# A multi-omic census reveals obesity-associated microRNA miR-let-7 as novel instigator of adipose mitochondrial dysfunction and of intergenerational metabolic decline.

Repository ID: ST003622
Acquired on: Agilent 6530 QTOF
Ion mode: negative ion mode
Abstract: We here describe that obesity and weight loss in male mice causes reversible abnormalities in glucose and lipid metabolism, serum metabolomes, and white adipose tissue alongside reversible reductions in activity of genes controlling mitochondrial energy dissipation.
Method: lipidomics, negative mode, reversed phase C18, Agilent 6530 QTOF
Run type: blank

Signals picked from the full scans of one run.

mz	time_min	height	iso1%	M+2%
337.232	13.47	1.1e3	-	-
711.014	13.47	1.1e3	-	-
1014.999	13.47	1.0e3	-	-
94.985	13.47	9.8e2	-	-
752.005	13.47	9.6e2	-	-
382.137	13.48	1.4e3	-	-
217.165	13.48	9.3e2	-	-
365.265	13.48	9.3e2	-	-
212.103	13.49	1.4e3	-	-
142.118	13.49	1.4e3	-	-
676.985	13.49	1.3e3	-	-
547.019	13.49	1.2e3	-	-
309.184	13.49	1.1e3	-	-
478.996	13.49	1.1e3	-	-
1060.992	13.49	1.0e3	-	-
594.980	13.49	9.9e2	-	-
294.184	13.50	1.4e3	-	-
404.993	13.50	1.2e3	-	-
384.177	13.50	1.2e3	-	-
169.063	13.50	1.1e3	-	-
1040.020	13.50	9.9e2	-	-
217.125	13.51	1.5e3	-	-
385.177	13.51	1.1e3	-	-
941.010	13.51	9.9e2	-	-
718.017	13.51	1.8e3	-	-
732.987	13.51	1.4e3	-	-
363.252	13.51	1.2e3	-	-
464.139	13.52	1.7e3	-	-
449.019	13.53	1.5e3	-	-
325.189	13.53	1.4e3	-	-
800.016	13.53	1.0e3	-	-
644.973	13.53	9.4e2	-	-
169.023	13.54	1.2e3	-	-
1094.987	13.54	1.1e3	-	-
285.032	13.54	1.1e3	-	-
155.030	13.55	1.6e3	-	-
520.911	13.55	1.5e3	-	-
309.178	13.55	1.4e3	-	-
289.022	13.55	1.3e3	-	-
889.005	13.55	9.3e2	-	-
373.203	13.56	1.4e3	-	-
337.237	13.56	1.2e3	-	-
367.029	13.56	1.1e3	-	-
322.991	13.56	1.1e3	-	-
1045.009	13.56	1.0e3	-	-
327.114	13.56	1.1e3	-	-
448.029	13.56	1.0e3	-	-
483.134	13.56	1.0e3	-	-
284.271	13.56	9.9e2	-	-
1113.008	13.56	9.3e2	-	-
895.013	13.58	1.6e3	-	-
226.985	13.58	1.6e3	-	-
202.039	13.58	1.1e3	-	-
155.083	13.58	1.0e3	-	-
676.995	13.58	1.0e3	-	-
657.021	13.58	9.4e2	-	-
912.969	13.58	9.4e2	-	-
962.044	13.59	1.6e3	-	-
286.187	13.59	9.8e2	-	-
656.888	13.60	1.3e3	-	-
219.011	13.60	1.2e3	-	-
1020.997	13.60	1.1e3	-	-
1029.019	13.60	1.0e3	-	-
294.960	13.60	1.0e3	-	-
695.015	13.60	1.5e3	-	-
527.993	13.60	1.2e3	-	-
963.021	13.60	1.1e3	-	-
706.978	13.60	1.1e3	-	-
1044.041	13.60	1.1e3	-	-
1029.013	13.60	1.0e3	-	-
514.324	13.60	9.5e2	-	-
713.008	13.60	9.3e2	-	-
468.308	13.61	1.2e3	-	-
171.098	13.61	1.2e3	-	-
381.226	13.61	9.1e2	-	-
487.307	13.62	1.7e3	-	-
221.003	13.62	1.2e3	-	-
421.157	13.62	1.1e3	-	-
1201.013	13.62	1.1e3	-	-
830.965	13.62	9.7e2	-	-
171.135	13.62	9.3e2	-	-
997.011	13.63	1.4e3	-	-
146.972	13.63	1.3e3	-	-
195.087	13.63	1.0e3	-	-
650.015	13.63	9.8e2	-	-
1079.021	13.63	9.5e2	-	-
356.970	13.65	1.5e3	-	-
359.185	13.65	1.2e3	-	-
594.984	13.65	1.0e3	-	-
435.172	13.65	9.8e2	-	-
337.234	13.65	1.2e3	-	-
1079.002	13.65	1.1e3	-	-
1176.965	13.65	9.3e2	-	-
777.015	13.66	1.4e3	-	-
422.133	13.66	1.4e3	-	-
241.097	13.66	1.2e3	-	-
978.995	13.66	1.2e3	-	-
198.047	13.66	1.0e3	-	-
546.138	13.66	9.1e2	-	-
662.025	13.66	9.1e2	-	-
319.235	13.67	1.4e3	-	-
384.937	13.67	1.2e3	-	-
859.014	13.67	1.1e3	-	-
483.020	13.67	9.2e2	-	-
1097.000	13.67	9.1e2	-	-
851.001	13.68	1.3e3	-	-
382.134	13.68	1.2e3	-	-
195.998	13.68	1.1e3	-	-
417.321	13.68	9.2e2	-	-
415.307	13.69	1.2e3	-	-
294.956	13.69	1.1e3	-	-
181.072	13.69	9.9e2	-	-
157.086	13.69	9.3e2	-	-
367.028	13.70	1.1e3	-	-
758.033	13.70	9.9e2	-	-
363.136	13.70	9.9e2	-	-
825.010	13.70	9.6e2	-	-
523.332	13.70	1.3e3	-	-
170.014	13.70	1.1e3	-	-
299.147	13.70	1.0e3	-	-
420.944	13.70	9.3e2	-	-
423.120	13.71	1.3e3	-	-
261.139	13.71	1.2e3	-	-
827.026	13.71	1.2e3	-	-
565.319	13.71	9.2e2	-	-
319.232	13.72	1.6e3	-	-
702.030	13.72	1.3e3	-	-
174.007	13.72	1.1e3	-	-
909.017	13.72	1.0e3	-	-
1079.019	13.72	9.9e2	-	-
385.175	13.72	9.7e2	-	-
994.961	13.72	9.7e2	-	-
183.079	13.73	1.0e3	-	-
483.137	13.73	1.0e3	-	-
292.037	13.73	9.4e2	-	-
706.982	13.73	9.4e2	-	-
274.966	13.74	9.9e2	-	-
498.023	13.74	9.5e2	-	-
486.990	13.75	1.4e3	-	-
289.022	13.75	1.5e3	-	-
422.995	13.75	1.4e3	-	-
171.102	13.75	1.3e3	-	-
309.182	13.75	1.3e3	-	-
171.139	13.75	1.1e3	-	-
1176.987	13.75	9.7e2	-	-
467.010	13.75	9.5e2	-	-
631.010	13.75	9.2e2	-	-
203.105	13.76	1.2e3	-	-
157.126	13.76	9.8e2	-	-
584.952	13.76	9.3e2	-	-
1086.994	13.76	9.2e2	-	-
217.125	13.77	1.5e3	-	-
327.114	13.77	1.2e3	-	-
169.066	13.77	1.1e3	-	-
155.078	13.77	9.4e2	-	-
384.178	13.78	1.3e3	-	-
370.018	13.78	1.2e3	-	-
219.006	13.78	1.1e3	-	-
941.014	13.78	9.8e2	-	-
241.095	13.79	1.4e3	-	-
620.030	13.79	1.2e3	-	-
383.016	13.79	1.1e3	-	-
666.955	13.79	1.1e3	-	-
1340.987	13.80	1.2e3	-	-
1040.020	13.80	1.1e3	-	-
568.017	13.80	9.3e2	-	-
239.004	13.80	1.3e3	-	-
1029.030	13.80	1.2e3	-	-
1079.010	13.80	1.1e3	-	-
435.163	13.80	1.0e3	-	-
991.009	13.80	1.0e3	-	-
449.019	13.81	1.4e3	-	-
174.004	13.81	9.4e2	-	-
613.010	13.82	1.6e3	-	-
939.005	13.82	1.3e3	-	-
359.190	13.82	1.3e3	-	-
363.142	13.82	1.1e3	-	-
161.048	13.82	1.0e3	-	-
255.015	13.82	1.0e3	-	-
1060.996	13.82	9.9e2	-	-
594.986	13.83	1.1e3	-	-
94.986	13.83	9.2e2	-	-
624.974	13.83	9.2e2	-	-
985.006	13.83	9.2e2	-	-
692.001	13.84	1.4e3	-	-
284.269	13.84	1.1e3	-	-
261.141	13.85	1.3e3	-	-
309.178	13.85	1.3e3	-	-
202.036	13.85	1.1e3	-	-
793.009	13.85	1.1e3	-	-
138.025	13.85	1.0e3	-	-
401.137	13.85	9.4e2	-	-
777.016	13.85	1.4e3	-	-
309.184	13.85	1.2e3	-	-
644.980	13.85	1.1e3	-	-
498.026	13.85	9.2e2	-	-
339.202	13.85	9.1e2	-	-
301.008	13.86	1.7e3	-	-
963.032	13.86	1.2e3	-	-
374.024	13.86	1.0e3	-	-
994.970	13.86	9.4e2	-	-
198.043	13.87	1.2e3	-	-
1176.976	13.87	9.6e2	-	-
294.180	13.87	9.5e2	-	-
520.911	13.88	1.5e3	-	-
142.120	13.88	1.5e3	-	-
384.939	13.88	1.3e3	-	-
629.023	13.88	1.3e3	-	-
483.136	13.88	1.1e3	-	-
385.003	13.88	1.0e3	-	-
400.148	13.89	1.1e3	-	-
292.036	13.89	1.0e3	-	-
991.017	13.89	9.5e2	-	-
512.354	13.89	1.3e3	-	-
1003.039	13.89	1.2e3	-	-
620.028	13.89	1.2e3	-	-
456.029	13.89	1.2e3	-	-
169.022	13.89	1.1e3	-	-
181.069	13.89	1.0e3	-	-
743.015	13.89	1.0e3	-	-
189.090	13.89	9.9e2	-	-
958.978	13.90	1.4e3	-	-
486.992	13.90	1.3e3	-	-
850.999	13.90	1.2e3	-	-
286.187	13.90	1.2e3	-	-
221.004	13.90	1.1e3	-	-
198.049	13.90	1.1e3	-	-
423.126	13.91	1.2e3	-	-
1648.985	13.91	1.1e3	-	-
1097.003	13.91	1.0e3	-	-
1014.999	13.91	9.4e2	-	-
359.192	13.91	9.3e2	-	-
656.888	13.92	1.6e3	-	-
560.994	13.92	1.3e3	-	-
255.014	13.92	1.1e3	-	-
702.030	13.93	1.4e3	-	-
650.991	13.93	1.3e3	-	-
226.982	13.93	1.3e3	-	-
800.021	13.93	1.2e3	-	-
334.018	13.93	1.1e3	-	-
435.171	13.93	1.0e3	-	-
676.996	13.93	9.6e2	-	-
423.118	13.94	1.6e3	-	-
155.081	13.94	1.0e3	-	-
498.022	13.94	1.0e3	-	-
457.003	13.94	1.4e3	-	-
212.102	13.94	1.3e3	-	-
793.016	13.94	1.3e3	-	-
337.234	13.94	1.3e3	-	-
169.063	13.94	1.2e3	-	-
394.978	13.94	9.5e2	-	-
339.203	13.94	9.4e2	-	-
241.098	13.95	1.4e3	-	-
531.014	13.95	1.3e3	-	-
527.994	13.95	1.2e3	-	-
594.974	13.95	1.2e3	-	-
422.999	13.95	1.1e3	-	-
239.005	13.95	1.1e3	-	-
512.981	13.95	1.0e3	-	-
909.009	13.95	1.0e3	-	-
569.001	13.96	1.1e3	-	-
715.325	13.96	1.1e3	-	-
706.979	13.96	9.9e2	-	-
361.126	13.96	9.8e2	-	-
341.112	13.97	1.6e3	-	-
138.023	13.97	1.4e3	-	-
446.205	13.97	1.3e3	-	-
465.019	13.97	1.3e3	-	-
306.218	13.97	1.1e3	-	-
327.114	13.97	1.0e3	-	-
482.157	13.97	9.1e2	-	-
169.067	13.98	1.2e3	-	-
856.004	13.98	1.1e3	-	-
322.993	13.98	1.0e3	-	-
1161.009	13.98	9.5e2	-	-
972.978	13.98	9.3e2	-	-
375.181	13.99	1.7e3	-	-
233.031	13.99	1.4e3	-	-
1080.988	13.99	1.3e3	-	-
219.008	13.99	1.0e3	-	-
286.190	13.99	9.4e2	-	-
1185.003	13.99	9.3e2	-	-
157.088	13.99	1.0e3	-	-
370.009	14.00	1.5e3	-	-
171.101	14.00	1.2e3	-	-
363.144	14.00	1.1e3	-	-
1045.017	14.00	1.0e3	76	-
759.001	14.00	9.5e2	-	-
991.015	14.00	9.3e2	-	-
352.216	14.01	1.6e3	-	-
151.002	14.01	1.6e3	-	-
363.989	14.01	1.2e3	-	-
480.979	14.01	1.1e3	-	-
157.126	14.01	9.3e2	-	-
309.183	14.02	1.2e3	-	-
650.022	14.02	1.0e3	-	-
155.080	14.02	1.0e3	-	-
777.024	14.03	1.4e3	-	-
102.937	14.03	1.3e3	-	-
774.002	14.03	1.2e3	-	-
514.325	14.03	1.1e3	-	-
676.989	14.03	1.1e3	-	-
182.992	14.03	1.1e3	-	-
117.057	14.03	1.1e3	-	-
294.184	14.03	1.1e3	-	-
270.093	14.04	1.5e3	-	-
1023.014	14.04	1.1e3	-	-
786.012	14.04	9.6e2	-	-
448.022	14.04	9.3e2	-	-
373.205	14.04	1.4e3	-	-
445.992	14.04	1.3e3	-	-
486.988	14.04	1.3e3	-	-
457.010	14.04	1.1e3	-	-
1061.004	14.04	1.1e3	-	-
202.074	14.04	1.1e3	-	-
744.030	14.04	9.5e2	-	-
216.939	14.04	9.4e2	-	-
401.232	14.04	9.2e2	-	-
200.976	14.05	1.2e3	-	-
793.023	14.05	1.1e3	-	-
560.999	14.05	1.0e3	-	-
827.028	14.06	1.3e3	-	-
963.028	14.06	1.3e3	-	-
784.032	14.06	1.0e3	-	-
729.015	14.06	9.8e2	-	-
171.103	14.07	1.3e3	-	-
958.992	14.07	1.2e3	-	-
171.136	14.07	1.1e3	-	-
394.982	14.07	9.3e2	-	-
181.075	14.08	1.0e3	-	-
1116.988	14.08	1.0e3	-	-
758.031	14.08	9.8e2	-	-
203.105	14.09	1.4e3	-	-
657.019	14.09	1.1e3	-	-
1060.992	14.09	1.0e3	-	-
938.004	14.09	9.7e2	-	-
923.000	14.09	9.3e2	-	-
142.119	14.09	1.5e3	-	-
382.137	14.09	1.3e3	-	-
958.975	14.09	1.2e3	-	-
650.013	14.09	1.2e3	-	-
356.968	14.09	1.1e3	-	-
909.020	14.09	1.0e3	-	-
341.114	14.10	1.5e3	-	-
170.011	14.10	1.1e3	-	-
363.987	14.10	1.0e3	-	-
423.114	14.11	1.3e3	-	-
179.063	14.11	1.3e3	-	-
146.973	14.11	1.1e3	-	-
363.992	14.11	9.8e2	-	-
480.985	14.11	9.3e2	-	-
294.966	14.11	9.2e2	-	-
842.985	14.11	9.1e2	-	-
301.011	14.12	1.5e3	-	-
423.124	14.12	1.3e3	-	-
359.188	14.12	1.2e3	-	-
198.047	14.12	1.2e3	-	-
285.034	14.12	1.1e3	-	-
512.356	14.12	9.9e2	-	-
341.109	14.13	1.6e3	-	-
486.997	14.13	1.2e3	-	-
624.974	14.13	1.1e3	-	-
1103.005	14.13	1.1e3	-	-
322.988	14.13	1.0e3	-	-
467.009	14.13	9.3e2	-	-
303.004	14.14	1.4e3	-	-
594.982	14.14	1.3e3	-	-
174.007	14.14	1.3e3	-	-
568.995	14.14	1.3e3	-	-
195.088	14.14	1.3e3	-	-
226.983	14.14	1.7e3	-	-
144.994	14.14	1.0e3	-	-
627.222	14.14	9.8e2	-	-
449.025	14.15	1.6e3	-	-
769.013	14.15	1.5e3	-	-
456.999	14.15	1.1e3	-	-
299.148	14.15	1.1e3	-	-
94.985	14.15	1.1e3	-	-
1201.023	14.16	1.1e3	-	-
221.005	14.16	1.1e3	-	-
155.029	14.17	1.6e3	-	-
520.911	14.17	1.4e3	-	-
928.835	14.17	1.1e3	-	-
830.969	14.17	1.0e3	-	-
327.118	14.17	9.8e2	-	-
706.975	14.18	1.1e3	-	-
269.246	14.18	1.1e3	-	-
189.091	14.18	1.0e3	-	-
334.017	14.18	9.7e2	-	-
169.024	14.18	9.2e2	-	-
394.982	14.18	9.1e2	-	-
341.113	14.18	1.5e3	-	-
157.088	14.18	1.0e3	-	-
531.012	14.19	1.5e3	-	-
171.138	14.19	1.2e3	-	-
352.218	14.19	1.1e3	-	-
994.973	14.19	1.0e3	-	-
181.075	14.20	1.1e3	-	-
875.014	14.20	1.1e3	-	-
827.025	14.20	1.1e3	-	-
